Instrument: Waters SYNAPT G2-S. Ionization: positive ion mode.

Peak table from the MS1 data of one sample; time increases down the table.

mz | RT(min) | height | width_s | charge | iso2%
250.951 | 0.18 | 1.5e2 | 9 | - | -
214.917 | 0.20 | 2.5e2 | 13 | - | -
248.860 | 0.20 | 1.6e2 | 15 | - | -
86.018 | 0.20 | 1.3e2 | 27 | - | -
117.935 | 0.21 | 2.8e2 | 10 | - | -
172.976 | 0.25 | 3.5e2 | 20 | - | -
122.060 | 0.25 | 1.5e2 | 9 | - | -
293.855 | 0.27 | 1.2e2 | 9 | - | -
81.951 | 0.27 | 8.3e1 | 9 | - | -
175.921 | 0.29 | 1.6e2 | 9 | - | -
105.955 | 0.29 | 6.9e1 | 8 | - | -
222.960 | 0.33 | 1.8e2 | 19 | - | -
141.002 | 0.33 | 1.2e2 | 6 | - | -
105.033 | 0.33 | 9.3e1 | 10 | - | -
184.882 | 0.34 | 2.0e2 | 6 | - | -
348.882 | 0.34 | 1.3e2 | 16 | - | -
182.986 | 0.34 | 1.1e2 | 6 | - | -
112.956 | 0.35 | 4.3e2 | 18 | - | -
392.812 | 0.35 | 2.2e2 | 17 | - | -
412.757 | 0.35 | 2.2e2 | 6 | - | -
192.939 | 0.37 | 2.5e2 | 11 | - | -
323.828 | 0.37 | 1.8e2 | 9 | - | -
269.911 | 0.37 | 1.8e2 | 10 | - | -
102.954 | 0.37 | 1.1e2 | 6 | - | -
264.929 | 0.37 | 8.9e1 | 13 | - | -
404.790 | 0.37 | 8.0e1 | 13 | - | -
194.936 | 0.38 | 2.0e2 | 8 | - | -
110.009 | 0.38 | 1.3e2 | 14 | - | -
259.886 | 0.38 | 1.3e2 | 8 | - | -
99.971 | 0.38 | 1.1e2 | 11 | - | -
280.871 | 0.38 | 1.1e2 | 7 | - | -
194.117 | 0.40 | 2.4e2 | 14 | - | -
118.086 | 0.40 | 1.9e2 | 12 | - | -
114.985 | 0.40 | 1.8e2 | 7 | - | -
127.956 | 0.40 | 1.6e2 | 11 | - | -
210.926 | 0.40 | 1.0e2 | 11 | - | -
277.881 | 0.41 | 2.5e2 | 11 | - | -
291.862 | 0.41 | 2.1e2 | 4 | - | -
154.990 | 0.41 | 2.0e2 | 10 | - | -
144.981 | 0.41 | 1.3e2 | 14 | - | -
453.783 | 0.41 | 1.1e2 | 8 | - | -
248.864 | 0.41 | 9.9e1 | 10 | - | -
201.890 | 0.41 | 6.4e1 | 8 | - | -
363.791 | 0.43 | 2.0e2 | 7 | - | -
140.967 | 0.43 | 1.7e2 | 16 | - | -
173.931 | 0.43 | 1.2e2 | 13 | - | -
143.959 | 0.47 | 2.3e2 | 7 | - | -
275.887 | 0.47 | 2.0e2 | 8 | - | -
173.079 | 0.47 | 1.7e2 | 11 | - | -
152.056 | 0.49 | 1.7e2 | 15 | - | -
309.851 | 0.49 | 1.5e2 | 10 | - | -
190.930 | 0.50 | 2.8e2 | 10 | - | -
134.940 | 0.50 | 1.8e2 | 10 | - | -
187.126 | 0.50 | 1.3e2 | 20 | - | -
149.906 | 0.50 | 1.0e2 | 16 | - | -
168.927 | 0.50 | 8.6e1 | 13 | - | -
142.969 | 0.54 | 2.5e2 | 13 | - | -
193.919 | 0.54 | 2.2e2 | 12 | - | -
280.872 | 0.54 | 1.6e2 | 5 | - | -
307.864 | 0.54 | 1.2e2 | 10 | - | -
208.943 | 0.55 | 2.7e2 | 6 | - | -
236.937 | 0.55 | 2.2e2 | 10 | - | -
93.974 | 0.55 | 1.8e2 | 11 | - | -
130.008 | 0.55 | 1.7e2 | 14 | - | -
136.922 | 0.55 | 1.6e2 | 7 | - | -
112.050 | 0.55 | 1.4e2 | 6 | - | -
109.968 | 0.55 | 1.2e2 | 6 | - | -
210.934 | 0.55 | 8.1e1 | 7 | - | -
301.075 | 0.57 | 2.4e2 | 7 | - | -
156.040 | 0.57 | 2.3e2 | 11 | - | -
136.061 | 0.57 | 2.1e2 | 26 | - | -
307.859 | 0.57 | 1.8e2 | 5 | - | -
186.898 | 0.57 | 1.8e2 | 14 | - | -
363.788 | 0.57 | 1.7e2 | 11 | - | -
261.904 | 0.57 | 1.3e2 | 9 | - | -
140.961 | 0.57 | 1.2e2 | 6 | - | -
142.990 | 0.57 | 8.9e1 | 11 | - | -
181.930 | 0.58 | 4.0e2 | 11 | - | -
214.916 | 0.58 | 2.7e2 | 7 | - | -
219.934 | 0.58 | 1.9e2 | 11 | - | -
260.934 | 0.58 | 1.1e2 | 4 | - | -
154.990 | 0.59 | 1.3e2 | 10 | - | -
145.035 | 0.59 | 9.9e1 | 11 | - | -
137.964 | 0.61 | 3.6e2 | 21 | - | -
172.975 | 0.61 | 2.0e2 | 32 | - | -
244.864 | 0.61 | 9.8e1 | 7 | - | -
102.014 | 0.62 | 2.9e2 | 22 | - | -
194.115 | 0.62 | 2.1e2 | 9 | - | -
218.932 | 0.62 | 1.9e2 | 6 | - | -
175.918 | 0.62 | 1.5e2 | 9 | - | -
195.931 | 0.62 | 1.2e2 | 11 | - | -
109.970 | 0.62 | 1.1e2 | 13 | - | -
248.862 | 0.62 | 9.9e1 | 10 | - | -
131.949 | 0.64 | 3.6e2 | 5 | - | -
319.950 | 0.64 | 1.4e2 | 12 | - | -
114.983 | 0.64 | 1.4e2 | 22 | - | -
408.784 | 0.64 | 1.2e2 | 8 | - | -
113.940 | 0.64 | 7.9e1 | 8 | - | -
158.973 | 0.64 | 7.8e1 | 10 | - | -
269.914 | 0.68 | 1.7e2 | 8 | - | -
208.940 | 0.68 | 1.5e2 | 4 | - | -
290.856 | 0.68 | 1.4e2 | 14 | - | -
412.758 | 0.68 | 1.2e2 | 10 | - | -
142.962 | 0.70 | 3.6e2 | 6 | - | -
193.915 | 0.70 | 1.5e2 | 18 | - | -
127.956 | 0.70 | 1.1e2 | 9 | - | -
260.885 | 0.70 | 9.0e1 | 12 | - | -
142.959 | 0.71 | 2.5e2 | 17 | - | -
270.885 | 0.71 | 1.9e2 | 8 | - | -
413.265 | 0.71 | 1.8e2 | 7 | - | -
126.988 | 0.71 | 1.1e2 | 18 | - | -
179.917 | 0.73 | 3.0e2 | 4 | - | -
140.966 | 0.73 | 2.9e2 | 10 | - | -
171.149 | 0.73 | 2.8e2 | 15 | - | -
117.934 | 0.73 | 2.0e2 | 14 | - | -
86.018 | 0.73 | 1.8e2 | 3 | - | -
307.858 | 0.73 | 1.7e2 | 16 | - | -
245.893 | 0.73 | 1.7e2 | 12 | - | -
197.127 | 0.73 | 1.4e2 | 19 | - | -
56.942 | 0.73 | 1.3e2 | 7 | - | -
94.965 | 0.74 | 3.2e2 | 21 | - | -
392.815 | 0.74 | 1.7e2 | 13 | - | -
55.935 | 0.76 | 2.2e2 | 27 | - | -
263.860 | 0.76 | 1.2e2 | 7 | - | -
196.912 | 0.78 | 1.3e2 | 10 | - | -
141.003 | 0.78 | 1.3e2 | 9 | - | -
131.952 | 0.78 | 1.2e2 | 11 | - | -
309.935 | 0.78 | 1.1e2 | 10 | - | -
98.972 | 0.79 | 3.1e2 | 12 | - | -
213.885 | 0.79 | 2.2e2 | 23 | - | -
194.119 | 0.79 | 2.1e2 | 8 | - | -
176.983 | 0.79 | 1.4e2 | 24 | - | -
222.958 | 0.81 | 1.9e2 | 18 | - | -
184.991 | 0.81 | 1.8e2 | 23 | - | -
96.938 | 0.81 | 1.4e2 | 13 | - | -
140.993 | 0.81 | 1.3e2 | 9 | - | -
102.955 | 0.81 | 1.0e2 | 14 | - | -
133.926 | 0.81 | 8.7e1 | 10 | - | -
114.967 | 0.82 | 4.3e2 | 11 | - | -
112.956 | 0.82 | 3.0e2 | 6 | - | -
170.977 | 0.82 | 1.8e2 | 16 | - | -
161.095 | 0.82 | 1.7e2 | 13 | - | -
269.919 | 0.82 | 1.0e2 | 13 | - | -
242.885 | 0.82 | 9.9e1 | 10 | - | -
155.974 | 0.84 | 1.5e2 | 14 | - | -
100.932 | 0.87 | 3.9e2 | 25 | - | -
152.057 | 0.87 | 3.0e2 | 7 | - | -
268.906 | 0.87 | 2.9e2 | 7 | - | -
124.956 | 0.87 | 2.7e2 | 10 | - | -
185.890 | 0.87 | 1.5e2 | 10 | - | -
160.963 | 0.87 | 1.0e2 | 8 | - | -
118.085 | 0.87 | 1.0e2 | 7 | - | -
241.881 | 0.89 | 3.6e2 | 13 | - | -
154.984 | 0.89 | 2.3e2 | 9 | - | -
93.974 | 0.89 | 1.7e2 | 10 | - | -
135.991 | 0.89 | 1.6e2 | 12 | - | -
171.150 | 0.89 | 1.2e2 | 8 | - | -
163.039 | 0.89 | 1.1e2 | 11 | - | -
156.041 | 0.91 | 2.9e2 | 11 | - | -
158.962 | 0.91 | 2.5e2 | 12 | - | -
218.862 | 0.91 | 1.6e2 | 9 | - | -
140.963 | 0.91 | 1.5e2 | 7 | - | -
175.920 | 0.91 | 1.3e2 | 18 | - | -
247.890 | 0.94 | 2.1e2 | 8 | - | -
86.953 | 0.94 | 1.6e2 | 6 | - | -
70.942 | 0.94 | 1.2e2 | 6 | - | -
136.931 | 0.95 | 4.3e2 | 7 | - | -
82.014 | 0.95 | 2.4e2 | 8 | - | -
219.896 | 0.95 | 2.1e2 | 5 | - | -
68.982 | 0.95 | 1.7e2 | 13 | - | -
145.034 | 0.95 | 1.5e2 | 7 | - | -
182.901 | 0.95 | 1.4e2 | 7 | - | -
231.892 | 0.95 | 9.0e1 | 6 | - | -
98.969 | 0.97 | 3.1e2 | 11 | - | -
246.859 | 0.97 | 3.1e2 | 11 | - | -
192.938 | 0.97 | 2.6e2 | 12 | - | -
213.889 | 0.97 | 2.1e2 | 13 | - | -
138.961 | 0.97 | 1.6e2 | 14 | - | -
112.006 | 0.97 | 1.4e2 | 9 | - | -
250.951 | 0.97 | 1.1e2 | 6 | - | -
66.019 | 0.98 | 2.4e2 | 7 | - | -
279.863 | 0.98 | 1.9e2 | 6 | - | -
261.906 | 0.98 | 1.4e2 | 8 | - | -
118.086 | 0.98 | 1.1e2 | 5 | - | -
186.899 | 1.00 | 2.2e2 | 12 | - | -
134.942 | 1.00 | 1.9e2 | 26 | - | -
173.870 | 1.00 | 1.2e2 | 11 | - | -
208.944 | 1.00 | 1.2e2 | 11 | - | -
198.939 | 1.01 | 2.5e2 | 8 | - | -
103.956 | 1.01 | 2.5e2 | 9 | - | -
282.902 | 1.01 | 1.4e2 | 9 | - | -
280.871 | 1.01 | 1.2e2 | 8 | - | -
250.954 | 1.01 | 1.1e2 | 9 | - | -
345.024 | 1.03 | 3.1e2 | 5 | - | -
229.913 | 1.03 | 8.5e1 | 6 | - | -
227.969 | 1.04 | 3.8e2 | 3 | - | -
157.104 | 1.04 | 2.4e2 | 11 | - | -
360.999 | 1.04 | 1.9e2 | 4 | - | -
344.024 | 1.04 | 1.4e2 | 4 | - | -
174.954 | 1.04 | 1.2e2 | 6 | - | -
